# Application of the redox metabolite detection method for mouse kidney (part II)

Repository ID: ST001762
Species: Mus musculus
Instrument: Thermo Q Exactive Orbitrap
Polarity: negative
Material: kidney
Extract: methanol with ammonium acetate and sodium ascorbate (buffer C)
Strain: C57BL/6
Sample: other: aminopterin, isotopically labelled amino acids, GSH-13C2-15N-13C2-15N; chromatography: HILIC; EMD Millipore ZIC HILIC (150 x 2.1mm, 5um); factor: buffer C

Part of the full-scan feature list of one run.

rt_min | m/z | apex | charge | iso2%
4.28 | 283.069 | 3.3e5 | - | -
4.28 | 498.075 | 1.2e5 | - | -
4.28 | 311.032 | 1.2e5 | - | -
4.28 | 437.215 | 7.7e4 | - | -
4.31 | 221.030 | 7.1e5 | - | -
4.31 | 207.087 | 6.4e5 | 1 | -
4.31 | 139.051 | 2.0e5 | - | -
4.31 | 322.077 | 1.3e5 | - | -
4.31 | 210.986 | 1.2e5 | - | -
4.31 | 392.120 | 9.0e4 | - | -
4.31 | 325.097 | 8.7e4 | - | -
4.31 | 243.012 | 8.3e4 | - | -
4.31 | 290.053 | 7.9e4 | - | -
4.33 | 337.985 | 9.2e4 | - | -
4.33 | 161.009 | 5.8e5 | - | -
4.33 | 149.046 | 1.8e5 | - | -
4.33 | 284.061 | 1.6e5 | - | -
4.33 | 529.098 | 1.5e5 | - | -
4.33 | 293.997 | 1.2e5 | - | -
4.33 | 217.029 | 1.1e5 | - | -
4.36 | 71.014 | 5.3e5 | - | -
4.36 | 110.976 | 2.2e5 | - | -
4.36 | 240.085 | 1.9e5 | - | -
4.36 | 220.108 | 1.1e5 | - | -
4.36 | 347.026 | 1.1e5 | - | -
4.38 | 294.994 | 3.8e5 | - | -
4.38 | 96.977 | 3.7e5 | - | -
4.38 | 224.056 | 1.0e5 | - | -
4.38 | 382.551 | 9.8e4 | 2 | -
4.40 | 477.052 | 1.2e5 | - | -
4.40 | 440.051 | 7.9e4 | - | -
4.43 | 188.057 | 2.2e5 | - | -
4.43 | 201.088 | 1.4e5 | - | -
4.45 | 137.036 | 1.7e5 | - | -
4.45 | 133.051 | 1.7e5 | - | -
4.45 | 288.044 | 9.6e4 | - | -
4.45 | 120.996 | 9.2e4 | - | -
4.45 | 142.051 | 7.9e4 | - | -
4.48 | 232.925 | 1.5e5 | - | -
4.48 | 358.199 | 1.3e5 | 1 | -
